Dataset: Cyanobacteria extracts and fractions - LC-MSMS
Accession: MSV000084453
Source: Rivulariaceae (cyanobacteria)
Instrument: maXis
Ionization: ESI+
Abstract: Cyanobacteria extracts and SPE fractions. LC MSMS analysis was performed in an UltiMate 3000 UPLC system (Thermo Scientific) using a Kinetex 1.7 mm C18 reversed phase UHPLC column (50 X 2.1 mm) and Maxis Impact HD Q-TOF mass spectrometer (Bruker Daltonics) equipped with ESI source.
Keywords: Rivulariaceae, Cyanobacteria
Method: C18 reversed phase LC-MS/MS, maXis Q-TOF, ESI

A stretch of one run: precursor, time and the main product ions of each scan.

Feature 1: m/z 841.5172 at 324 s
- 101.0279 (100)
- 123.0518 (29)
- 129.0277 (37)
- 143.0446 (25)
- 149.1073 (21)
- 155.0818 (22)
- 161.0572 (49)
- 183.1161 (87)
- 223.1510 (59)
- 249.1698 (93)
- 411.2831 (22)
- 429.2933 (23)
- 443.3102 (30)
- 461.3207 (40)

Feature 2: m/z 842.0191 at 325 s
- 96.9962 (32)
- 101.0279 (100)
- 123.0521 (40)
- 129.0268 (26)
- 155.0827 (30)
- 161.0569 (38)
- 163.0893 (22)
- 183.1173 (79)
- 223.1505 (62)
- 249.1690 (87)
- 250.1718 (22)
- 293.2003 (23)
- 443.3102 (25)
- 461.3223 (30)

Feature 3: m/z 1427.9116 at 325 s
- 123.0515 (1)
- 157.0258 (1)
- 183.1148 (1)
- 223.1508 (1)
- 249.0793 (1)
- 263.1863 (1)
- 709.4530 (1)
- 1423.8795 (4)
- 1424.8842 (7)
- 1425.8937 (19)
- 1427.9111 (100)

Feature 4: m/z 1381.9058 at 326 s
- 101.0282 (3)
- 123.0502 (4)
- 153.1030 (3)
- 183.1151 (7)
- 223.1497 (13)
- 263.1874 (10)
- 267.2199 (5)
- 289.2031 (3)
- 405.2922 (4)
- 601.4151 (4)
- 633.3951 (3)
- 1378.8765 (4)
- 1379.8896 (11)
- 1381.9039 (100)

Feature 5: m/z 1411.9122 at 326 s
- 135.0895 (1)
- 183.1155 (2)
- 223.1518 (6)
- 224.1533 (2)
- 245.1693 (1)
- 249.1697 (3)
- 263.1869 (4)
- 264.1895 (2)
- 267.2162 (1)
- 709.4473 (1)
- 1407.8826 (2)
- 1408.8558 (3)
- 1409.9009 (28)
- 1411.9116 (100)

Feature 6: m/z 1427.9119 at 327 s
- 157.0249 (1)
- 223.1476 (1)
- 263.1827 (1)
- 495.3267 (1)
- 709.4580 (1)
- 741.4457 (1)
- 1143.6675 (1)
- 1423.8773 (2)
- 1424.8844 (4)
- 1425.8937 (12)
- 1427.9114 (100)

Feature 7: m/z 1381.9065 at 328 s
- 129.0262 (1)
- 157.0250 (1)
- 179.1240 (1)
- 223.1504 (3)
- 249.1723 (1)
- 263.1874 (1)
- 267.2166 (1)
- 307.2149 (1)
- 569.3887 (1)
- 695.4405 (1)
- 1111.7042 (1)
- 1378.8591 (1)
- 1379.8838 (3)
- 1381.9069 (100)

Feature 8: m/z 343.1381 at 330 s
- 72.0083 (3)
- 94.0322 (3)
- 100.0442 (10)
- 106.0362 (3)
- 137.0583 (2)
- 156.1135 (12)
- 186.9879 (11)
- 187.9967 (3)
- 210.0736 (3)
- 243.0559 (8)
- 244.0625 (3)
- 328.2898 (39)
- 341.2572 (4)
- 343.1382 (100)

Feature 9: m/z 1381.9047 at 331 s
- 123.0517 (1)
- 181.0290 (1)
- 223.1514 (3)
- 249.1671 (1)
- 263.1846 (2)
- 267.2169 (1)
- 373.2663 (1)
- 405.2934 (1)
- 601.3784 (1)
- 633.3998 (1)
- 709.4398 (1)
- 1378.8654 (1)
- 1379.8806 (4)
- 1381.9049 (100)

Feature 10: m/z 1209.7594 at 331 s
- 97.0315 (3)
- 157.0266 (5)
- 163.0862 (3)
- 185.0215 (7)
- 199.0373 (3)
- 223.1532 (7)
- 249.1663 (3)
- 359.2596 (3)
- 392.2440 (3)
- 687.4090 (3)
- 759.4765 (4)
- 926.3846 (3)
- 1207.7424 (9)
- 1209.7528 (100)

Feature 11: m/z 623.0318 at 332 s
- 289.9298 (6)
- 331.9426 (11)
- 351.9509 (8)
- 393.9633 (17)
- 413.9714 (13)
- 415.9668 (12)
- 455.9821 (16)
- 457.9805 (5)
- 475.9897 (18)
- 477.9859 (34)
- 540.0040 (88)
- 541.0070 (11)
- 558.0163 (29)
- 623.0314 (100)

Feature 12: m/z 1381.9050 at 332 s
- 123.0526 (1)
- 183.1168 (1)
- 191.1250 (1)
- 223.1518 (4)
- 263.1861 (2)
- 419.2333 (1)
- 569.3840 (2)
- 601.3781 (2)
- 619.4272 (1)
- 633.3995 (1)
- 651.4149 (1)
- 1378.8588 (1)
- 1379.8846 (5)
- 1381.9048 (100)
